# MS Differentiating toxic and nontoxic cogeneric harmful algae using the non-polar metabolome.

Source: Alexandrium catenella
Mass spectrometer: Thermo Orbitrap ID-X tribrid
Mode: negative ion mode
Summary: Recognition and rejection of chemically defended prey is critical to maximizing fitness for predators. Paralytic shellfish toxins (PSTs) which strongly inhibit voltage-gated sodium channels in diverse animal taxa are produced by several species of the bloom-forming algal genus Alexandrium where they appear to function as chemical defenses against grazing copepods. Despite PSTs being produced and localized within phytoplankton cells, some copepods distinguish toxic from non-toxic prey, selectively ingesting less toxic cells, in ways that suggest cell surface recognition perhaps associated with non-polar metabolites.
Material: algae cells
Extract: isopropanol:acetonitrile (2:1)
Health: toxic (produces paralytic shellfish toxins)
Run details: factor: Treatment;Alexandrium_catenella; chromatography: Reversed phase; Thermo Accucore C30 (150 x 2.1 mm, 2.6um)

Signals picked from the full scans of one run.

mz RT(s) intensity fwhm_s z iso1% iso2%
737.463 167 1.5e5 9 - - -
799.892 167 9.0e4 4 - - -
682.526 167 4.9e5 4 1 49 -
923.447 167 2.6e5 4 1 63 -
509.277 167 2.3e5 4 - - -
824.310 167 2.1e5 4 - - -
1567.903 167 1.9e5 4 1 102 -
819.097 167 1.8e5 4 - - -
955.543 167 1.7e5 4 - - -
1628.056 167 9.9e4 4 - - -
855.490 167 9.1e4 4 - - -
173.436 168 4.1e5 6 - - -
683.428 168 3.6e5 4 1 40 -
866.470 168 3.1e5 5 1 41 -
457.402 168 2.4e5 3 - - -
857.506 168 2.3e5 4 1 75 -
273.187 168 1.7e5 4 - - -
991.520 168 1.7e5 5 - - -
1645.918 168 1.7e5 6 - - -
698.521 168 9.9e4 3 - - -
896.611 168 5.2e5 4 1 59 -
766.451 168 1.7e5 6 - - -
671.428 168 1.5e5 4 - - -
623.452 169 4.4e5 4 1 37 -
697.407 169 2.7e5 8 - - -
666.495 169 2.6e5 4 1 50 -
1000.674 169 2.6e5 2 - - -
869.564 169 2.4e5 3 1 73 -
1069.536 169 1.9e5 6 1 85 -
839.457 169 1.1e5 6 - - -
715.418 169 2.2e5 3 - - -
683.474 169 2.0e5 6 - - -
541.412 169 1.4e5 2 - - -
1771.034 170 5.0e5 3 - - -
645.422 170 2.6e5 3 - - -
744.527 170 2.5e5 2 - - -
904.580 170 2.1e5 3 - - -
653.463 170 1.5e5 3 - - -
916.603 170 1.3e5 2 - - -
801.480 170 4.7e5 3 1 66 -
957.554 170 3.8e5 3 - - -
763.479 170 3.1e5 8 - - -
1161.590 170 3.0e5 5 1 73 -
1269.768 170 1.8e5 4 - - -
634.472 170 1.5e5 3 - - -
690.371 171 1.8e5 5 - - -
723.436 172 2.1e5 5 - - -
1012.672 172 1.3e5 3 - - -
1117.542 172 3.3e5 6 - - -
586.384 172 2.2e5 4 - - -
594.550 172 2.1e5 5 - - -
767.473 172 1.9e5 5 - - -
727.454 172 1.4e5 6 - - -
582.643 172 1.3e5 4 - - -
994.577 172 1.2e5 3 - - -
173.436 173 4.6e5 3 - - -
805.448 173 3.3e5 5 1 45 -
1226.963 173 2.4e5 3 - - -
910.663 173 2.2e5 6 - - -
1020.553 173 1.2e5 5 - - -
189.100 173 9.7e4 4 - - -
459.327 173 8.4e4 5 - - -
762.517 173 5.1e5 4 1 33 -
1016.567 173 4.1e5 3 - - -
911.499 173 4.0e5 5 1 68 -
804.455 173 3.7e5 6 - - -
1726.037 173 2.6e5 4 1 125 -
1272.867 173 2.4e5 3 1 56 -
767.463 173 1.5e5 4 - - -
1850.824 173 1.4e5 4 - - -
761.488 174 4.9e5 5 - - -
655.388 174 4.0e5 4 - - -
1015.564 174 3.4e5 6 - - -
861.483 174 2.9e5 4 - - -
594.456 174 2.8e5 6 - - -
958.550 174 1.8e5 4 1 96 -
580.339 174 4.8e5 3 1 46 -
1248.905 174 4.0e5 4 1 96 49
197.808 174 3.9e5 3 - - -
803.197 174 3.8e5 4 1 51 42
1225.960 174 3.3e5 2 - - -
830.470 174 3.0e5 5 - - -
732.527 174 1.8e5 4 - - -
443.248 174 1.7e5 5 - - -
463.363 174 9.8e4 6 - - -
195.811 175 3.6e5 3 - - -
1118.545 175 2.6e5 7 - - -
739.479 175 2.3e5 6 - - -
924.642 175 1.9e5 4 - - -
817.433 175 1.7e5 3 - - -
764.483 175 1.5e5 8 - - -
906.596 175 1.4e5 3 - - -
168.836 175 1.4e5 3 - - -
833.484 175 1.3e5 3 - - -
186.999 175 8.3e4 11 - - -
1720.019 175 3.4e5 3 1 113 70
639.447 175 3.3e5 3 1 41 -
868.514 175 2.8e5 3 1 57 -
813.537 175 2.3e5 3 - - -
658.433 175 2.2e5 6 1 38 -
199.805 175 2.1e5 3 - - -
975.533 175 1.5e5 5 - - -
771.444 175 1.5e5 2 - - -
1529.934 175 1.4e5 3 - - -
747.485 175 1.1e5 5 - - -
616.461 176 4.5e5 5 1 50 -
927.533 176 3.1e5 3 - - -
811.489 176 2.9e5 4 1 70 -
299.099 176 2.8e5 12 - - -
487.395 176 2.8e5 3 1 51 -
958.823 176 2.2e5 2 - - -
787.467 176 1.4e5 2 - - -
435.007 176 8.4e4 34 - - -
711.423 177 3.3e5 4 1 58 -
829.439 177 3.0e5 3 1 41 -
999.536 177 2.1e5 3 1 55 -
1262.913 177 1.4e5 7 - - -
529.031 177 9.6e4 3 - - -
678.495 177 9.1e4 4 - - -
523.474 177 8.6e4 4 - - -
887.499 177 8.5e4 3 - - -
527.353 177 3.3e5 3 - - -
1099.568 177 2.2e5 3 1 62 -
772.491 177 2.1e5 4 1 56 -
159.975 177 1.9e5 4 - - -
259.002 177 1.8e5 4 - - -
355.285 177 1.5e5 3 - - -
965.633 177 1.4e5 4 - - -
308.998 177 1.3e5 3 - - -
897.504 177 1.3e5 2 - - -
1062.926 177 1.1e5 19 - - -
192.989 177 1.1e5 5 - - -
894.551 177 1.0e5 2 - - -
453.359 177 9.1e4 4 - - -
876.585 178 5.3e5 4 1 61 16
403.346 178 4.1e5 3 1 22 -
764.532 178 3.2e5 3 - - -
465.432 178 3.1e5 5 1 29 -
781.752 178 3.1e5 3 1 56 -
680.511 178 2.3e5 8 1 56 -
462.359 178 2.3e5 6 - - -
391.001 178 1.5e5 4 - - -
770.543 178 1.5e5 3 - - -
794.487 178 1.5e5 5 - - -
226.995 178 1.2e5 7 - - -
241.011 178 1.2e5 3 - - -
670.482 178 1.1e5 3 - - -
204.989 178 1.0e5 6 - - -
337.029 178 1.0e5 3 - - -
250.995 178 1.0e5 23 - - -
505.011 178 9.4e4 5 - - -
1255.670 178 3.4e5 3 1 82 33
481.363 178 2.2e5 2 - - -
611.500 178 1.3e5 6 - - -
437.023 178 1.2e5 4 - - -
667.397 178 1.2e5 4 - - -
174.956 178 9.3e4 12 - - -
778.457 178 9.2e4 4 - - -
667.479 178 9.0e4 6 - - -
623.453 178 8.8e4 2 - - -
867.494 179 2.7e5 3 1 54 -
853.579 179 1.3e5 3 1 54 -
1556.953 179 1.2e5 2 - - -
827.496 179 1.1e5 2 - - -
775.428 179 1.0e5 2 - - -
433.012 179 9.7e4 5 - - -
696.507 179 1.8e5 5 - - -
865.492 179 1.7e5 5 - - -
894.501 179 1.2e5 3 - - -
856.485 180 4.0e5 4 1 48 -
618.458 180 3.7e5 4 1 35 -
664.479 180 3.5e5 4 1 39 -
793.490 180 2.7e5 3 1 44 -
793.480 180 1.7e5 3 - - -
846.461 180 1.5e5 4 - - -
1701.981 180 1.2e5 2 1 118 -
847.478 180 1.1e5 3 - - -
495.443 180 9.5e4 3 - - -
173.436 180 2.5e5 4 - - -
170.833 180 2.4e5 4 - - -
1018.640 180 2.2e5 6 - - -
828.518 180 2.0e5 4 1 55 -
1631.982 180 1.7e5 3 1 92 -
832.615 180 1.6e5 3 - - -
172.830 180 1.6e5 3 - - -
1587.983 180 1.5e5 3 1 143 96
796.559 180 1.3e5 7 - - -
722.530 180 1.1e5 3 - - -
942.420 180 1.1e5 4 - - -
535.474 180 1.1e5 5 - - -
853.014 180 1.0e5 3 - - -
536.478 180 1.0e5 2 - - -
1053.539 180 9.6e4 3 - - -
399.009 180 8.6e4 11 - - -
537.490 180 8.6e4 6 - - -
954.332 181 2.6e5 2 - - -
956.329 181 2.3e5 3 1 56 -
301.217 181 1.7e5 3 - - -
168.836 181 1.5e5 3 - - -
461.364 181 1.3e5 2 - - -
866.494 181 9.1e4 4 - - -
1675.975 182 3.1e5 3 1 120 -
773.500 182 2.6e5 5 1 55 -
941.517 182 2.4e5 3 1 28 -
817.487 182 2.0e5 3 1 83 -
1877.043 182 1.9e5 3 - - -
644.474 182 1.5e5 4 - - -
851.495 182 1.5e5 3 - - -
346.177 182 1.4e5 4 - - -
721.526 182 1.0e5 4 - - -
318.982 182 9.4e4 9 - - -
517.267 182 2.2e5 3 - - -
1019.644 182 2.2e5 4 - - -
162.839 182 1.8e5 4 - - -
702.443 182 1.2e5 3 - - -
1678.983 182 1.0e5 2 - - -
1398.959 183 4.4e5 3 1 91 48
1475.912 183 3.4e5 3 1 75 35
1051.256 183 2.5e5 4 1 43 -
1005.502 183 2.3e5 5 1 57 -
1342.922 183 2.0e5 3 1 103 -
1771.114 183 1.6e5 3 1 102 -
805.439 183 3.4e5 4 1 44 -
193.816 183 1.7e5 4 - - -
160.842 183 1.6e5 4 - - -
1669.071 183 1.4e5 2 1 118 -
1212.916 183 1.3e5 20 - - -
753.471 183 1.2e5 6 - - -
643.388 183 1.1e5 3 - - -
1870.136 183 1.1e5 2 - - -
505.333 184 2.4e5 4 - - -
531.010 184 8.7e4 3 - - -
1005.580 184 5.3e5 5 1 60 25
802.548 184 2.9e5 3 1 72 -
231.932 184 2.0e5 6 - - -
837.585 184 1.1e5 4 - - -
842.563 185 2.4e5 3 - - -
764.436 185 2.0e5 3 - - -
926.658 185 2.0e5 4 1 48 -
982.663 185 1.7e5 2 1 53 -
276.992 185 1.3e5 5 - - -
785.485 185 1.2e5 3 - - -
673.409 185 1.2e5 4 - - -
383.014 185 8.3e4 5 - - -
704.496 185 2.7e5 3 1 50 -
814.530 185 2.5e5 3 - - -
668.466 185 2.2e5 2 1 32 -
792.473 185 2.2e5 2 - - -
648.484 185 1.8e5 3 1 52 -
373.010 185 1.6e5 12 - - -
502.355 185 1.3e5 4 - - -
300.992 185 1.1e5 6 - - -
1161.604 185 1.0e5 3 - - -
979.544 185 1.0e5 4 - - -
320.998 185 9.0e4 8 - - -
1171.665 185 8.6e4 4 1 81 -
383.189 186 3.9e5 3 1 25 -
736.514 186 1.5e5 3 - - -
355.019 186 1.3e5 11 - - -
487.020 186 1.2e5 5 - - -
672.498 186 1.2e5 5 1 52 -
1000.556 186 1.1e5 6 - - -
1362.906 186 1.1e5 5 - - -
867.508 186 1.0e5 4 - - -
537.018 186 9.8e4 13 - - -
832.513 186 9.5e4 3 - - -
180.989 186 8.5e4 4 - - -
671.427 186 8.4e4 8 - - -
760.454 186 3.2e5 4 1 54 20
1400.975 186 2.7e5 3 1 102 -
896.518 186 2.5e5 3 1 49 -
858.501 186 2.5e5 5 1 54 33
283.265 186 1.8e5 4 - - -
479.091 186 1.2e5 8 - - -
1578.130 186 1.1e5 3 1 129 -
861.514 186 1.0e5 4 1 66 -
848.502 186 1.0e5 5 - - -
213.015 186 9.2e4 3 - - -
1253.773 187 3.5e5 4 1 78 46
750.514 187 2.5e5 4 1 45 -
700.492 187 1.3e5 6 - - -
674.429 187 1.3e5 3 - - -
969.524 187 1.2e5 5 - - -
868.516 187 1.1e5 6 - - -
715.455 187 1.0e5 5 - - -
846.504 187 9.8e4 4 - - -
471.400 187 8.4e4 3 - - -
644.474 188 2.1e5 4 1 34 -
173.435 188 2.0e5 14 - - -
941.505 188 1.6e5 3 - - -
866.556 188 1.4e5 4 - - -
744.460 188 1.4e5 4 - - -
991.502 188 1.3e5 2 - - -
505.011 188 1.3e5 16 - - -
473.005 188 1.1e5 11 - - -
959.496 188 9.7e4 3 - - -
1666.962 188 9.5e4 14 - - -
326.989 188 9.2e4 12 - - -
797.507 188 9.2e4 4 - - -
1003.529 188 8.7e4 4 - - -
655.421 188 8.7e4 4 - - -
853.511 188 2.3e5 4 1 63 -
776.486 188 1.6e5 4 1 61 -
1706.011 188 1.0e5 3 1 95 -
1366.979 188 1.0e5 14 - - -
593.406 189 4.5e5 4 1 34 67
788.486 189 3.0e5 5 - - -
1609.996 189 1.8e5 3 1 109 67
455.354 189 1.7e5 4 1 38 -
944.572 189 1.6e5 6 1 62 -
970.527 189 1.0e5 4 - - -
847.497 189 9.6e4 4 - - -
789.495 189 2.9e5 4 1 66 -
1413.695 189 1.7e5 4 1 74 -
933.498 189 1.1e5 3 - - -
615.463 189 1.0e5 2 - - -
674.472 189 9.3e4 11 - - -
877.513 189 8.8e4 3 - - -
1055.595 190 4.5e5 4 1 66 31
696.542 190 3.8e5 5 1 36 -
939.530 190 3.5e5 5 - - -
1253.824 190 3.3e5 3 1 90 42
1559.981 190 3.1e5 3 1 93 43
639.382 190 2.5e5 4 1 45 -
293.176 190 2.3e5 6 - - -
861.548 190 1.6e5 4 - - -
541.370 190 1.4e5 3 - - -
603.405 190 1.2e5 3 - - -
609.390 190 1.1e5 4 - - -
409.311 190 4.6e5 3 1 27 -
879.503 190 3.3e5 4 1 56 -
985.518 190 2.0e5 3 1 51 -
663.448 190 1.7e5 8 1 51 -
766.244 190 1.7e5 2 - - -
818.496 190 1.6e5 2 - - -
345.104 190 1.6e5 4 - - -
231.932 190 1.6e5 4 - - -
495.370 190 1.1e5 3 - - -
741.471 190 1.0e5 4 - - -
1577.958 190 1.0e5 2 - - -
427.391 190 9.4e4 2 - - -
955.564 191 3.5e5 3 1 46 -
299.099 191 3.5e5 6 - - -
635.464 191 3.4e5 3 1 48 -
863.498 191 2.7e5 5 1 58 -
1082.547 191 2.6e5 2 1 66 -
711.505 191 2.3e5 4 1 54 -
680.510 191 2.3e5 4 1 44 -
1527.943 191 2.2e5 2 1 54 -
170.833 191 2.2e5 2 - - -
673.468 191 2.1e5 9 - - -
881.470 191 1.9e5 4 - - -
1009.587 191 1.8e5 4 1 64 -
577.483 191 1.5e5 2 - - -
1117.617 191 1.5e5 4 1 59 -
172.830 191 1.4e5 2 - - -
1049.586 191 1.1e5 3 1 76 -
662.500 191 1.1e5 3 - - -
159.975 191 9.3e4 4 - - -
855.482 191 9.0e4 3 - - -
433.012 191 8.7e4 7 - - -
728.459 191 8.7e4 2 - - -
1143.633 191 5.0e5 3 1 63 24
887.532 191 3.9e5 3 1 64 -
666.495 191 3.3e5 3 1 34 -
807.482 191 2.4e5 2 1 62 -
485.433 191 1.6e5 4 - - -
283.001 191 1.2e5 6 - - -
483.009 191 9.1e4 10 - - -
451.002 191 8.8e4 12 - - -
268.986 191 8.3e4 22 - - -
574.451 192 2.9e5 4 1 38 -
885.499 192 2.8e5 3 1 66 -
469.030 192 1.1e5 12 - - -
341.145 192 9.0e4 18 - - -
1635.064 193 1.9e5 3 1 132 85
1689.109 193 1.6e5 2 1 98 79
1856.181 193 1.0e5 3 1 83 -
1065.271 194 2.2e5 4 - - -
685.443 194 2.1e5 3 - - -
832.512 194 1.1e5 4 - - -
837.516 194 2.2e5 4 1 70 -
788.486 194 2.1e5 3 - - -
856.555 194 1.2e5 4 - - -
857.569 194 1.0e5 3 - - -
459.328 194 9.6e4 4 - - -
583.038 194 9.2e4 14 - - -
856.574 194 8.3e4 3 - - -
1490.075 195 2.1e5 3 1 125 90
1804.164 195 1.3e5 2 - - -
565.520 195 1.3e5 4 - - -
818.496 195 3.7e5 4 1 65 -
772.558 195 1.5e5 4 1 49 -
819.538 195 1.2e5 3 - - -
834.557 196 1.2e5 3 - - -
743.511 196 1.0e5 8 1 43 -
1390.044 196 2.8e5 4 1 77 37
625.516 196 2.1e5 6 - - -
173.435 196 1.7e5 3 - - -
1416.041 196 1.1e5 3 - - -
